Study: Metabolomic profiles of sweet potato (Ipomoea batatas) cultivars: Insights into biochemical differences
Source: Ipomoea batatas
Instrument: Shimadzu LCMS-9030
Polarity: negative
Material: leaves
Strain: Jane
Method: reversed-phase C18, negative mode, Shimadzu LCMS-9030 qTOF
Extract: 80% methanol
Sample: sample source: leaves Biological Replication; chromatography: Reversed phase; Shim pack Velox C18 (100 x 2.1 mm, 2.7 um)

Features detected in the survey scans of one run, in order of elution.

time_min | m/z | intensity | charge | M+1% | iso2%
4.52 | 725.341 | 1.6e3 | 1 | 44 | -
4.52 | 453.226 | 1.3e3 | - | - | -
4.53 | 713.360 | 1.4e3 | - | - | -
4.53 | 443.229 | 2.3e3 | 1 | 27 | -
4.54 | 395.206 | 2.1e3 | - | - | -
4.54 | 609.258 | 1.1e3 | - | - | -
4.54 | 193.087 | 2.3e3 | - | - | -
4.55 | 241.049 | 1.7e3 | - | - | -
4.55 | 515.252 | 1.6e3 | - | - | -
4.55 | 703.296 | 1.3e3 | - | - | -
4.55 | 757.388 | 3.5e3 | 1 | 44 | -
4.55 | 227.129 | 2.4e3 | - | - | -
4.56 | 919.441 | 3.3e3 | 1 | 52 | -
4.56 | 727.355 | 1.9e3 | - | - | -
4.56 | 657.258 | 1.5e3 | - | - | -
4.56 | 315.127 | 2.4e3 | - | - | -
4.56 | 701.282 | 2.3e3 | 1 | 46 | -
4.56 | 857.404 | 2.9e3 | - | - | -
4.56 | 493.211 | 1.3e3 | - | - | -
4.57 | 575.252 | 1.2e3 | - | - | -
4.58 | 589.324 | 1.7e3 | 1 | 39 | -
4.58 | 641.264 | 1.2e3 | - | - | -
4.58 | 671.402 | 1.2e3 | 1 | 51 | -
4.58 | 515.285 | 1.7e3 | - | - | -
4.58 | 549.199 | 1.1e3 | - | - | -
4.58 | 615.286 | 1.2e3 | - | - | -
4.59 | 599.281 | 1.4e3 | - | - | -
4.59 | 491.194 | 1.1e3 | - | - | -
4.60 | 661.251 | 2.4e3 | - | - | -
4.60 | 669.388 | 1.6e3 | 1 | 49 | -
4.60 | 605.288 | 1.5e3 | - | - | -
4.61 | 242.177 | 1.1e3 | - | - | -
4.61 | 577.194 | 2.4e3 | - | - | -
4.61 | 416.208 | 1.4e3 | 1 | 41 | -
4.61 | 858.408 | 1.4e3 | - | - | -
4.61 | 707.348 | 1.3e3 | - | - | -
4.61 | 319.123 | 1.1e3 | - | - | -
4.61 | 743.325 | 1.1e3 | - | - | -
4.61 | 598.281 | 2.3e3 | - | - | -
4.61 | 561.198 | 1.0e3 | - | - | -
4.62 | 677.248 | 2.0e3 | - | - | -
4.62 | 669.255 | 2.9e3 | 1 | 46 | -
4.62 | 671.268 | 1.8e3 | - | - | -
4.62 | 705.240 | 1.2e3 | - | - | -
4.62 | 621.294 | 2.2e3 | - | - | -
4.62 | 729.371 | 2.2e3 | 1 | 45 | -
4.62 | 769.353 | 1.4e3 | - | - | -
4.63 | 635.236 | 1.1e3 | - | - | -
4.63 | 649.279 | 3.5e3 | 1 | 29 | -
4.63 | 349.124 | 1.4e3 | - | - | -
4.63 | 638.295 | 1.1e3 | - | - | -
4.64 | 281.137 | 3.5e3 | 1 | 19 | -
4.64 | 719.260 | 1.4e3 | - | - | -
4.64 | 678.247 | 1.3e3 | 1 | 55 | -
4.64 | 737.243 | 1.2e3 | - | - | -
4.65 | 620.295 | 1.2e3 | - | - | -
4.65 | 183.139 | 1.0e3 | - | - | -
4.66 | 770.260 | 1.4e3 | - | - | -
4.66 | 688.356 | 1.1e3 | - | - | -
4.66 | 579.257 | 1.3e3 | - | - | -
4.66 | 659.272 | 1.1e3 | - | - | -
4.67 | 720.265 | 1.4e3 | 1 | 73 | -
4.67 | 888.419 | 1.4e3 | 1 | 72 | -
4.67 | 719.259 | 1.2e3 | - | - | -
4.67 | 515.282 | 1.4e3 | - | - | -
4.67 | 644.367 | 1.9e3 | - | - | -
4.68 | 579.281 | 3.7e3 | - | - | -
4.68 | 920.445 | 2.2e3 | - | - | -
4.68 | 753.356 | 1.7e3 | - | - | -
4.69 | 625.254 | 1.5e3 | - | - | -
4.69 | 713.361 | 1.4e3 | - | - | -
4.69 | 751.341 | 1.4e3 | - | - | -
4.69 | 559.257 | 3.3e3 | 1 | 38 | -
4.70 | 599.253 | 1.5e3 | - | - | -
4.70 | 911.477 | 1.8e3 | - | - | -
4.70 | 647.420 | 1.2e3 | - | - | -
4.70 | 757.388 | 2.2e3 | - | - | -
4.71 | 601.267 | 3.3e3 | 1 | 45 | -
4.71 | 646.260 | 2.7e3 | - | - | -
4.71 | 580.285 | 1.3e3 | - | - | -
4.71 | 225.067 | 1.2e3 | - | - | -
4.71 | 480.210 | 1.2e3 | - | - | -
4.72 | 661.192 | 1.4e3 | - | - | -
4.72 | 909.463 | 1.1e3 | - | - | -
4.72 | 587.211 | 2.4e3 | 1 | 32 | -
4.73 | 329.234 | 2.1e3 | - | - | -
4.73 | 586.200 | 1.4e3 | - | - | -
4.73 | 577.185 | 1.1e3 | - | - | -
4.74 | 322.203 | 1.2e3 | - | - | -
4.75 | 479.207 | 4.0e3 | - | - | -
4.75 | 685.280 | 1.1e3 | - | - | -
4.75 | 728.267 | 3.8e3 | 1 | 36 | -
4.75 | 585.197 | 3.4e3 | - | - | -
4.75 | 481.203 | 3.1e3 | - | - | -
4.75 | 705.254 | 1.3e3 | 1 | 52 | -
4.75 | 641.262 | 3.1e3 | - | - | -
4.75 | 749.246 | 1.4e3 | - | - | -
4.75 | 653.184 | 1.2e3 | - | - | -
4.76 | 913.484 | 1.0e3 | - | - | -
4.76 | 647.431 | 1.1e3 | - | - | -
4.76 | 642.265 | 1.5e3 | - | - | -
4.77 | 605.287 | 1.4e3 | - | - | -
4.77 | 579.259 | 2.9e3 | 1 | 32 | -
4.77 | 684.277 | 2.0e3 | - | - | -
4.77 | 575.214 | 1.6e3 | - | - | -
4.78 | 609.259 | 1.3e3 | - | - | -
4.78 | 585.274 | 1.2e3 | 1 | 53 | -
4.78 | 591.303 | 3.4e3 | 1 | 36 | -
4.79 | 589.288 | 3.0e3 | - | - | -
4.79 | 913.476 | 1.1e3 | - | - | -
4.80 | 545.298 | 1.5e3 | - | - | -
4.80 | 539.216 | 1.1e3 | - | - | -
4.80 | 582.281 | 1.7e3 | - | - | -
4.80 | 571.401 | 1.4e3 | - | - | -
4.80 | 629.227 | 1.2e3 | - | - | -
4.81 | 590.291 | 1.2e3 | - | - | -
4.82 | 522.247 | 1.5e3 | - | - | -
4.82 | 583.273 | 1.4e3 | - | - | -
4.83 | 582.288 | 2.1e3 | - | - | -
4.84 | 537.263 | 1.3e3 | - | - | -
4.84 | 599.283 | 1.2e3 | - | - | -
4.85 | 619.260 | 1.1e3 | - | - | -
4.85 | 515.286 | 1.9e3 | - | - | -
4.86 | 598.282 | 2.6e3 | - | - | -
4.86 | 239.129 | 2.2e3 | - | - | -
4.87 | 236.105 | 2.5e3 | - | - | -
4.87 | 223.111 | 1.6e3 | - | - | -
4.88 | 287.223 | 1.1e3 | - | - | -
4.88 | 361.164 | 3.6e3 | 1 | 23 | -
4.88 | 221.154 | 1.5e3 | - | - | -
4.89 | 559.270 | 1.4e3 | - | - | -
4.89 | 321.138 | 3.1e3 | - | - | -
4.90 | 663.267 | 1.1e3 | - | - | -
4.92 | 309.171 | 1.1e3 | - | - | -
4.93 | 442.191 | 1.7e3 | 1 | 36 | -
4.94 | 581.268 | 1.8e3 | - | - | -
4.96 | 194.082 | 1.8e3 | - | - | -
4.97 | 583.217 | 2.1e3 | - | - | -
4.98 | 553.227 | 3.3e3 | 1 | 34 | -
4.98 | 543.198 | 1.1e3 | - | - | -
4.98 | 841.410 | 2.0e3 | 1 | 57 | -
4.98 | 509.238 | 1.5e3 | - | - | -
4.99 | 621.215 | 1.6e3 | 1 | 35 | -
5.01 | 727.242 | 1.5e3 | 1 | 55 | -
5.05 | 691.356 | 1.9e3 | - | - | -
5.05 | 737.362 | 3.9e3 | 1 | 46 | 21
5.05 | 341.234 | 1.1e3 | - | - | -
5.06 | 435.216 | 1.9e3 | - | - | -
5.07 | 727.333 | 1.7e3 | 1 | 40 | -
5.07 | 437.214 | 1.0e3 | - | - | -
5.08 | 507.218 | 1.2e3 | - | - | -
5.13 | 563.277 | 2.3e3 | 1 | 37 | -
5.14 | 523.291 | 1.5e3 | - | - | -
5.15 | 603.282 | 3.3e3 | 1 | 37 | -
5.16 | 449.174 | 1.2e3 | 1 | 36 | -
5.18 | 477.224 | 1.4e3 | - | - | -
5.22 | 593.132 | 3.4e3 | - | - | -
5.22 | 403.178 | 1.2e3 | - | - | -
5.23 | 521.277 | 2.5e3 | - | - | -
5.24 | 594.135 | 1.2e3 | - | - | -
5.25 | 903.446 | 1.3e3 | - | - | -
5.26 | 561.209 | 1.9e3 | - | - | -
5.26 | 563.267 | 1.2e3 | - | - | -
5.28 | 565.279 | 3.9e3 | - | - | -
5.28 | 549.105 | 2.9e3 | - | - | -
5.28 | 567.277 | 1.7e3 | - | - | -
5.28 | 527.287 | 1.2e3 | - | - | -
5.28 | 573.293 | 1.0e3 | - | - | -
5.29 | 529.303 | 2.4e3 | 1 | 31 | -
5.29 | 653.443 | 2.3e3 | - | - | -
5.29 | 305.176 | 1.2e3 | - | - | -
5.29 | 566.283 | 1.3e3 | - | - | -
5.30 | 576.312 | 2.6e3 | - | - | -
5.30 | 661.262 | 1.1e3 | - | - | -
5.30 | 654.445 | 1.1e3 | - | - | -
5.31 | 631.386 | 2.6e3 | - | - | -
5.31 | 561.272 | 1.9e3 | - | - | -
5.32 | 253.103 | 1.5e3 | - | - | -
5.32 | 594.268 | 2.2e3 | 1 | 54 | -
5.33 | 632.390 | 1.3e3 | - | - | -
5.33 | 661.255 | 1.2e3 | - | - | -
5.38 | 431.185 | 1.2e3 | - | - | -
5.40 | 354.227 | 1.2e3 | - | - | -
5.41 | 287.243 | 1.2e3 | - | - | -
5.43 | 310.211 | 2.1e3 | - | - | -
5.44 | 377.195 | 1.4e3 | - | - | -
5.47 | 448.243 | 1.4e3 | - | - | -
5.49 | 449.255 | 4.2e3 | 1 | 34 | -
5.50 | 360.276 | 1.1e3 | - | - | -
5.52 | 325.202 | 1.1e3 | - | - | -
5.54 | 471.261 | 1.9e3 | - | - | -
5.56 | 447.135 | 3.3e3 | - | - | -
5.56 | 126.905 | 2.5e3 | - | - | -
5.61 | 633.402 | 1.5e3 | - | - | -
5.68 | 629.227 | 1.6e3 | 1 | 48 | -
5.68 | 233.155 | 2.0e3 | 1 | 23 | -
5.70 | 311.223 | 1.1e3 | - | - | -
5.70 | 717.293 | 1.5e3 | - | - | -
5.73 | 291.197 | 2.1e3 | - | - | -
5.73 | 631.277 | 2.3e3 | - | - | -
5.73 | 587.287 | 1.4e3 | - | - | -
5.75 | 471.261 | 1.3e3 | - | - | -
5.76 | 221.155 | 1.4e3 | - | - | -
5.77 | 431.245 | 1.3e3 | - | - | -
5.81 | 461.232 | 2.8e3 | 1 | 27 | -
5.86 | 112.985 | 1.2e3 | - | - | -
5.87 | 532.287 | 1.1e3 | 1 | 53 | -
5.88 | 531.282 | 3.4e3 | - | - | -
5.88 | 269.131 | 1.3e3 | - | - | -
5.91 | 353.179 | 1.2e3 | - | - | -
5.91 | 315.254 | 1.6e3 | - | - | -
5.91 | 708.354 | 2.2e3 | - | - | -
5.92 | 277.145 | 1.1e3 | - | - | -
5.94 | 695.351 | 2.9e3 | 1 | 44 | -
5.99 | 741.148 | 2.0e3 | - | - | -
6.00 | 361.200 | 3.5e3 | - | - | -
6.02 | 549.238 | 2.8e3 | 1 | 37 | -
6.04 | 673.346 | 1.7e3 | - | - | -
6.05 | 291.197 | 1.9e3 | - | - | -
6.05 | 293.316 | 1.1e3 | - | - | -
6.05 | 493.281 | 4.1e3 | 1 | 38 | -
6.07 | 709.323 | 1.5e3 | - | - | -
6.08 | 837.415 | 2.4e3 | - | - | -
6.08 | 144.923 | 1.3e3 | - | - | -
6.08 | 250.145 | 2.9e3 | - | - | -
6.10 | 719.223 | 2.2e3 | - | - | -
6.10 | 464.274 | 1.6e3 | - | - | -
6.10 | 575.308 | 1.5e3 | - | - | -
6.11 | 315.254 | 1.6e3 | - | - | -
6.11 | 627.211 | 1.6e3 | - | - | -
6.12 | 720.225 | 1.1e3 | - | - | -
6.14 | 263.165 | 1.2e3 | - | - | -
6.14 | 463.248 | 1.7e3 | - | - | -
6.14 | 134.894 | 1.1e3 | - | - | -
6.15 | 461.233 | 1.6e3 | - | - | -
6.16 | 545.298 | 3.9e3 | 1 | 30 | -
6.16 | 130.944 | 2.6e3 | - | - | -
6.17 | 547.269 | 2.3e3 | 1 | 41 | 41
6.19 | 721.232 | 1.3e3 | - | - | -
6.19 | 724.261 | 3.0e3 | - | - | -
6.19 | 808.461 | 2.8e3 | - | - | -
6.19 | 712.507 | 1.4e3 | - | - | -
6.19 | 397.047 | 2.0e3 | - | - | -
6.19 | 807.515 | 1.3e3 | - | - | -
6.19 | 792.306 | 1.3e3 | - | - | -
6.19 | 713.612 | 1.1e3 | 2 | 108 | -
6.20 | 723.475 | 3.9e3 | - | - | -
6.20 | 723.540 | 3.8e3 | 1 | 75 | -
6.20 | 676.253 | 1.8e3 | - | - | -
6.20 | 676.480 | 1.8e3 | - | - | -
6.20 | 789.509 | 1.6e3 | - | - | -
6.20 | 724.804 | 1.6e3 | - | - | -
6.20 | 715.472 | 1.6e3 | - | - | -
6.20 | 808.504 | 1.3e3 | - | - | -
6.20 | 676.734 | 1.2e3 | - | - | -
6.20 | 723.755 | 4.1e3 | - | - | -
6.20 | 712.489 | 3.8e3 | - | - | -
6.20 | 714.478 | 1.8e3 | - | - | -
6.20 | 718.171 | 1.3e3 | - | - | -
6.20 | 724.647 | 1.2e3 | 3 | 163 | -
6.20 | 676.628 | 1.2e3 | - | - | -
6.21 | 724.866 | 2.1e3 | - | - | -
6.21 | 721.076 | 1.4e3 | - | - | -
6.21 | 676.209 | 1.2e3 | - | - | -
6.21 | 715.940 | 1.2e3 | - | - | -
6.21 | 675.648 | 1.1e3 | - | - | -
6.21 | 676.909 | 1.1e3 | - | - | -
6.21 | 724.202 | 2.8e3 | 3 | 102 | -
6.21 | 716.344 | 2.3e3 | - | - | -
6.21 | 713.504 | 2.1e3 | - | - | -
6.21 | 718.134 | 1.6e3 | - | - | -
6.21 | 277.156 | 1.4e3 | - | - | -
6.21 | 676.973 | 1.2e3 | - | - | -
6.21 | 718.751 | 1.1e3 | - | - | -
6.21 | 722.842 | 4.4e3 | - | - | -
6.21 | 723.135 | 4.1e3 | - | - | -
6.21 | 724.947 | 1.6e3 | - | - | -
6.21 | 677.159 | 1.5e3 | - | - | -
6.21 | 677.127 | 1.5e3 | - | - | -
6.21 | 679.371 | 1.3e3 | - | - | -
6.21 | 716.299 | 1.2e3 | - | - | -
6.22 | 723.831 | 3.6e3 | 2 | 70 | -
6.22 | 724.488 | 3.2e3 | - | - | -
6.22 | 807.492 | 2.7e3 | - | - | -
6.22 | 676.086 | 2.0e3 | - | - | -
6.22 | 725.033 | 1.8e3 | 1 | 37 | -
6.22 | 724.771 | 1.6e3 | 2 | 47 | -
6.22 | 675.680 | 1.4e3 | - | - | -
6.22 | 676.697 | 1.3e3 | - | - | -
6.22 | 711.583 | 1.1e3 | 2 | 59 | -
6.22 | 725.417 | 1.1e3 | - | - | -
6.22 | 722.906 | 4.2e3 | - | - | -
6.22 | 723.611 | 4.1e3 | 1 | 34 | 27
6.22 | 724.240 | 3.6e3 | 1 | 30 | 22
6.22 | 461.152 | 2.2e3 | - | - | -
6.22 | 676.176 | 2.0e3 | - | - | -
6.22 | 718.250 | 1.5e3 | 3 | 88 | -
6.22 | 713.132 | 1.4e3 | - | - | -
6.22 | 677.216 | 1.4e3 | - | - | -
6.22 | 725.966 | 1.2e3 | 1 | 31 | -
6.22 | 675.146 | 1.2e3 | - | - | -
6.22 | 721.133 | 1.1e3 | - | - | -
6.22 | 981.581 | 1.1e3 | - | - | -
6.22 | 723.697 | 4.1e3 | 1 | 37 | 21
6.22 | 724.130 | 2.7e3 | 1 | 50 | -
6.22 | 712.473 | 2.7e3 | - | - | -
6.22 | 724.037 | 2.2e3 | - | - | -
6.22 | 718.804 | 1.9e3 | - | - | -
6.22 | 713.524 | 1.5e3 | - | - | -
6.22 | 676.651 | 1.4e3 | - | - | -
6.22 | 724.576 | 1.4e3 | 3 | 122 | -
6.22 | 677.253 | 1.1e3 | - | - | -
6.22 | 713.246 | 1.1e3 | - | - | -
6.22 | 715.277 | 1.1e3 | - | - | -
6.23 | 724.295 | 4.2e3 | - | - | -
6.23 | 397.042 | 3.1e3 | - | - | -
6.23 | 765.393 | 3.0e3 | - | - | -
6.23 | 724.455 | 2.2e3 | 1 | 61 | -
6.23 | 743.346 | 2.2e3 | - | - | -
6.23 | 725.496 | 2.0e3 | - | - | -
6.23 | 676.612 | 1.7e3 | - | - | -
6.23 | 725.571 | 1.7e3 | 2 | 52 | -
6.23 | 718.207 | 1.4e3 | - | - | -
6.23 | 277.149 | 1.4e3 | - | - | -
6.23 | 716.806 | 1.4e3 | - | - | -
6.23 | 725.289 | 1.3e3 | - | - | -
6.23 | 716.223 | 1.3e3 | - | - | -
6.23 | 675.661 | 1.1e3 | - | - | -
6.23 | 717.523 | 1.1e3 | - | - | -
6.23 | 723.907 | 2.0e3 | - | - | -
6.23 | 676.721 | 1.4e3 | - | - | -
6.23 | 717.949 | 1.4e3 | 3 | 84 | -
6.23 | 711.617 | 1.3e3 | - | - | -
6.23 | 724.737 | 1.2e3 | 3 | 91 | -
6.23 | 794.438 | 1.1e3 | - | - | -
6.24 | 712.495 | 3.2e3 | - | - | -
6.24 | 721.162 | 1.8e3 | - | - | -
6.24 | 723.942 | 1.6e3 | - | - | -
6.24 | 726.374 | 1.4e3 | - | - | -
6.24 | 718.149 | 1.3e3 | - | - | -
6.24 | 716.193 | 1.2e3 | - | - | -
6.24 | 773.479 | 1.1e3 | - | - | -
6.24 | 723.800 | 2.1e3 | - | - | -
6.24 | 718.017 | 1.5e3 | - | - | -
6.24 | 758.284 | 1.4e3 | - | - | -
6.24 | 675.801 | 1.1e3 | - | - | -
6.25 | 717.735 | 2.1e3 | - | - | -
6.25 | 719.349 | 1.5e3 | - | - | -
6.25 | 718.293 | 1.4e3 | 2 | 49 | -
6.25 | 983.560 | 1.3e3 | - | - | -
6.25 | 715.600 | 1.2e3 | - | - | -
6.25 | 715.435 | 1.2e3 | - | - | -
6.25 | 723.656 | 4.0e3 | 2 | 68 | -
6.25 | 723.570 | 3.7e3 | - | - | -
6.25 | 717.889 | 1.6e3 | 2 | 67 | -
6.25 | 676.244 | 1.6e3 | - | - | -
6.25 | 675.705 | 1.4e3 | - | - | -
6.25 | 675.771 | 1.3e3 | - | - | -
6.25 | 676.706 | 1.2e3 | - | - | -
6.26 | 724.107 | 2.2e3 | - | - | -
6.26 | 807.453 | 2.1e3 | - | - | -
6.26 | 676.133 | 1.4e3 | - | - | -
6.26 | 793.418 | 1.4e3 | - | - | -
6.26 | 724.831 | 1.3e3 | 2 | 85 | -
6.26 | 676.051 | 1.3e3 | 2 | 124 | -
6.26 | 717.810 | 1.2e3 | - | - | -
6.26 | 715.896 | 1.1e3 | - | - | -
6.26 | 788.354 | 1.0e3 | - | - | -
6.26 | 808.455 | 2.7e3 | - | - | -
6.26 | 675.493 | 2.6e3 | - | - | -
6.26 | 711.481 | 2.6e3 | - | - | -
6.26 | 713.465 | 2.1e3 | - | - | -
6.26 | 675.242 | 1.7e3 | - | - | -
6.26 | 726.105 | 1.3e3 | 1 | 37 | -
6.26 | 712.924 | 1.2e3 | - | - | -
6.26 | 712.512 | 1.9e3 | - | - | -
6.26 | 775.345 | 1.8e3 | - | - | -
6.26 | 676.023 | 1.5e3 | - | - | -
6.26 | 716.735 | 1.3e3 | - | - | -
6.27 | 723.970 | 2.6e3 | - | - | -
6.27 | 766.395 | 1.7e3 | - | - | -
6.27 | 718.175 | 1.3e3 | - | - | -
6.27 | 676.495 | 3.5e3 | 1 | 36 | -
6.27 | 724.264 | 3.2e3 | 1 | 24 | -
6.27 | 675.259 | 2.2e3 | - | - | -
6.27 | 675.629 | 2.2e3 | - | - | -
6.27 | 724.533 | 2.1e3 | - | - | -
6.27 | 793.439 | 1.4e3 | - | - | -
6.27 | 676.279 | 1.3e3 | - | - | -
6.27 | 711.632 | 1.2e3 | - | - | -
6.28 | 758.347 | 1.8e3 | 1 | 31 | -
6.28 | 714.934 | 1.2e3 | - | - | -
6.28 | 675.645 | 1.8e3 | - | - | -
6.28 | 774.285 | 1.6e3 | - | - | -
6.28 | 716.125 | 1.2e3 | - | - | -
6.28 | 277.159 | 1.3e3 | - | - | -
6.28 | 789.518 | 1.2e3 | - | - | -
6.29 | 712.130 | 1.2e3 | - | - | -
6.29 | 808.469 | 2.3e3 | 1 | 78 | -
6.29 | 712.499 | 2.3e3 | - | - | -
